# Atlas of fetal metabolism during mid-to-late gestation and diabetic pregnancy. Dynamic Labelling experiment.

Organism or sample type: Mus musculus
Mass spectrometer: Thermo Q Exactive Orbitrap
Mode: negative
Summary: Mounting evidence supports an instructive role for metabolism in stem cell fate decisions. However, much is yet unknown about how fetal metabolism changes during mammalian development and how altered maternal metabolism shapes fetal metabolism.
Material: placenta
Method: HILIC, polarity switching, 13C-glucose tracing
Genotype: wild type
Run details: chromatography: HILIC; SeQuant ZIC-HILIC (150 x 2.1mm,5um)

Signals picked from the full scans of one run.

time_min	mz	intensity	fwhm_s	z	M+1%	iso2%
15.43	156.0111	1.6e4	320	-	-	-
15.49	652.7871	2.1e5	34	-	-	-
15.49	293.9189	1.8e5	17	-	-	-
15.49	758.7512	1.5e5	34	-	-	-
15.49	970.6789	1.1e5	27	-	-	-
15.49	348.3863	9.4e4	27	2	50	-
15.49	732.0896	7.7e4	20	-	-	-
15.49	739.2566	7.4e4	20	2	55	-
15.49	314.8991	7.1e4	27	-	-	-
15.49	227.9468	6.9e4	17	-	-	-
15.49	595.8153	6.2e4	27	-	-	-
15.49	560.3138	5.8e4	24	2	69	-
15.49	898.2033	5.8e4	20	-	-	-
15.49	860.3784	5.8e4	20	-	-	-
15.49	796.2369	5.5e4	20	-	-	-
15.49	134.9841	5.4e4	30	-	-	-
15.49	199.9541	4.9e4	14	-	-	-
15.49	838.3876	4.4e4	17	-	-	-
15.49	690.2732	4.1e4	20	-	-	-
15.49	158.9873	4.1e4	14	-	-	-
15.49	465.8539	3.9e4	20	-	-	-
15.49	400.8391	3.9e4	24	-	-	-
15.49	701.7803	3.8e4	30	-	-	-
15.49	767.7481	3.7e4	27	-	-	-
15.49	951.1839	3.4e4	20	-	-	-
15.49	149.9770	3.3e4	17	-	-	-
15.49	838.7215	3.3e4	20	-	-	-
15.49	100.9807	3.1e4	27	-	-	-
15.49	975.1793	2.9e4	17	-	-	-
15.49	81.9896	2.5e4	21	-	-	-
15.49	732.4231	2.4e4	17	-	-	-
15.49	205.1586	2.3e4	57	-	-	-
15.49	213.0768	2.0e4	365	-	-	-
15.55	180.9594	2.3e5	17	-	-	-
15.55	253.9262	2.1e5	17	-	-	-
15.55	211.9516	2.0e5	17	-	-	-
15.55	383.8876	1.9e5	20	-	-	-
15.55	489.8518	1.5e5	27	-	-	-
15.55	187.9539	1.3e5	17	-	-	-
15.55	256.9259	1.3e5	17	-	-	-
15.55	134.9716	1.2e5	21	-	-	-
15.55	190.9536	9.2e4	17	-	-	-
15.55	100.0002	8.1e4	21	-	-	-
15.55	555.8232	8.0e4	27	-	-	-
15.55	204.9693	7.9e4	17	-	-	-
15.55	326.9163	7.8e4	17	-	-	-
15.55	266.9282	7.5e4	17	-	-	-
15.55	399.8825	7.5e4	17	-	-	-
15.55	124.0001	7.1e4	20	-	-	-
15.55	613.2962	7.0e4	27	-	-	-
15.55	163.9925	6.3e4	17	-	-	-
15.55	74.9950	6.1e4	17	-	-	-
15.55	296.9181	5.7e4	17	-	-	-
15.55	200.9563	5.4e4	24	-	-	-
15.55	825.2237	5.1e4	17	-	-	-
15.55	270.9417	5.0e4	13	-	-	-
15.55	944.0179	4.6e4	20	-	-	-
15.55	803.0664	4.5e4	13	-	-	-
15.55	306.9208	4.4e4	61	-	-	-
15.55	362.8899	4.3e4	20	-	-	-
15.55	131.9665	4.1e4	14	-	-	-
15.55	816.2340	4.1e4	24	-	-	-
15.55	909.0303	4.0e4	17	3	85	-
15.55	484.8490	4.0e4	20	-	-	-
15.55	240.9488	3.9e4	24	-	-	-
15.55	255.9420	3.8e4	13	-	-	-
15.55	874.0437	3.4e4	13	-	-	-
15.55	205.0058	3.3e4	13	-	-	-
15.55	182.9874	3.1e4	27	-	-	-
15.55	183.0237	3.0e4	13	-	-	-
15.55	931.0216	2.8e4	17	-	-	-
15.55	109.9845	2.4e4	67	-	-	-
15.55	843.3782	2.3e4	20	-	-	-
15.60	424.8853	1.6e5	14	-	-	-
15.60	359.8918	1.5e5	21	-	-	-
15.60	624.8036	1.3e5	14	-	-	-
15.60	252.9495	1.3e5	17	-	-	-
15.60	604.8072	1.2e5	17	-	-	-
15.60	657.7897	1.1e5	14	-	-	-
15.60	551.8254	1.0e5	17	-	-	-
15.60	677.7855	1.0e5	14	-	-	-
15.60	730.7680	9.9e4	14	-	-	-
15.60	261.9501	9.8e4	14	-	-	-
15.60	816.7359	9.3e4	10	-	-	-
15.60	490.8566	9.3e4	14	-	-	-
15.60	571.8216	8.9e4	14	-	-	-
15.60	327.9217	8.2e4	14	-	-	-
15.60	155.9852	7.3e4	14	-	-	-
15.60	889.7134	6.3e4	14	-	-	-
15.60	922.7004	5.8e4	14	-	-	-
15.60	296.9395	5.7e4	14	-	-	-
15.60	869.7172	5.3e4	10	-	-	-
15.60	106.9924	5.2e4	17	-	-	-
15.60	221.9575	5.2e4	14	-	-	-
15.60	286.9161	4.8e4	14	-	-	-
15.60	763.2512	4.3e4	20	-	-	-
15.60	211.9561	4.2e4	14	-	-	-
15.60	819.3980	3.8e4	17	-	-	-
15.60	317.9204	2.5e4	14	-	-	-
15.66	392.8792	1.7e5	14	-	-	-
15.66	596.8208	1.6e5	14	-	-	-
15.66	808.7494	1.3e5	14	-	-	-
15.66	339.8978	1.2e5	14	-	-	-
15.66	914.7148	1.2e5	14	-	-	-
15.66	673.7634	9.2e4	17	-	-	-
15.66	693.7596	7.9e4	14	-	-	-
15.66	746.7420	7.0e4	14	-	-	-
15.66	530.8490	6.2e4	14	-	-	-
15.66	779.7281	5.9e4	14	-	-	-
15.66	799.7241	5.8e4	17	-	-	-
15.66	125.0029	4.7e4	17	-	-	-
15.66	905.6885	4.1e4	31	-	-	-
15.66	885.6910	3.2e4	31	-	-	-
15.72	628.7682	2.2e5	10	-	-	-
15.72	408.8534	2.0e5	10	-	-	-
15.72	522.8043	2.0e5	10	-	-	-
15.72	293.8977	1.0e5	10	-	-	-
15.72	359.8695	8.4e4	10	-	-	-
15.72	253.9052	7.8e4	14	-	-	-
15.72	246.9031	5.4e4	14	-	-	-
15.77	206.9102	1.1e5	17	-	-	-
15.77	187.9331	5.8e4	17	-	-	-
15.83	200.9406	2.3e5	27	-	-	-
15.83	140.9382	1.1e5	27	-	-	-
15.83	602.6734	9.5e4	14	-	-	-
15.83	269.8792	9.3e4	13	-	-	-
15.83	262.8770	9.2e4	13	-	-	-
15.83	344.8221	8.9e4	10	-	-	-
15.83	222.9227	6.7e4	17	-	-	-
15.83	538.7006	6.0e4	17	-	-	-
15.83	158.9488	4.0e4	17	-	-	-
15.83	184.9281	3.2e4	24	-	-	-
15.89	194.9068	2.0e5	20	-	-	-
15.89	596.6657	1.1e5	24	-	-	-
15.89	423.7648	9.3e4	27	-	-	-
15.89	203.9071	8.4e4	20	-	-	-
15.89	161.9560	8.2e4	24	-	-	-
15.89	376.8084	6.3e4	17	-	-	-
15.89	238.8966	6.1e4	20	-	-	-
15.89	734.5775	5.8e4	24	-	-	-
15.89	598.6643	5.5e4	24	-	-	-
15.89	561.6762	4.7e4	24	-	-	-
15.89	322.8407	4.2e4	17	-	-	-
15.89	116.9641	4.2e4	21	-	-	-
15.89	418.7608	3.0e4	24	-	-	-
15.89	362.7942	2.7e4	24	-	-	-
15.89	117.9534	2.4e4	24	-	-	-
15.89	558.7096	2.4e4	24	-	-	-
15.89	301.8471	2.2e4	24	-	-	-
15.89	696.5893	2.0e4	21	-	-	-
15.94	612.6393	2.4e5	21	-	-	-
15.94	119.0002	2.4e5	24	-	-	-
15.94	650.5952	2.4e5	21	1	16	64
15.94	392.7828	2.1e5	17	-	-	-
15.94	476.7258	1.9e5	17	-	-	-
15.94	98.9472	1.9e5	13	-	-	-
15.94	498.7079	1.7e5	27	-	-	-
15.94	439.7386	1.7e5	17	-	-	-
15.94	359.7914	1.6e5	17	-	-	-
15.94	296.8227	1.6e5	17	-	-	-
15.94	634.6213	1.6e5	24	1	19	59
15.94	552.6760	1.6e5	24	-	-	-
15.94	219.8811	1.5e5	17	-	-	-
15.94	320.8424	1.5e5	20	-	-	-
15.94	438.7700	1.5e5	17	-	-	-
15.94	378.7675	1.4e5	17	-	-	-
15.94	570.6479	1.4e5	21	-	-	-
15.94	574.6836	1.3e5	17	-	-	-
15.94	536.7279	1.2e5	17	-	-	-
15.94	341.8191	1.2e5	31	-	-	-
15.94	256.8691	1.1e5	17	-	-	-
15.94	458.7542	1.1e5	24	-	-	-
15.94	401.7828	1.1e5	17	-	-	-
15.94	310.8373	1.0e5	17	-	-	-
15.94	434.7338	9.3e4	17	-	-	-
15.94	300.8585	9.2e4	17	-	-	-
15.94	516.6796	8.9e4	21	-	-	-
15.94	179.9282	8.8e4	17	-	-	-
15.94	554.6739	8.8e4	24	-	-	-
15.94	174.9227	8.7e4	17	-	-	-
15.94	394.7802	8.4e4	17	-	-	-
15.94	115.9741	8.2e4	17	-	-	-
15.94	750.5514	7.7e4	17	-	-	-
15.94	212.8788	7.7e4	17	-	-	-
15.94	441.7365	6.9e4	17	-	-	-
15.94	576.6820	6.8e4	17	-	-	-
15.94	928.4174	6.7e4	13	-	-	-
15.94	317.8216	6.1e4	13	-	-	-
15.94	287.8513	6.0e4	20	-	-	-
15.94	912.4429	5.6e4	21	-	-	-
15.94	538.7263	5.6e4	13	-	-	-
15.94	479.7307	5.6e4	24	-	-	-
15.94	195.9406	5.3e4	17	-	-	-
15.94	150.9455	5.1e4	21	-	-	-
15.94	888.4643	5.0e4	17	-	-	-
15.94	314.8498	5.0e4	21	-	-	-
15.94	420.7984	5.0e4	21	-	-	-
15.94	676.6374	4.9e4	13	-	-	-
15.94	403.7806	4.6e4	13	-	-	-
15.94	81.9686	4.2e4	31	-	-	-
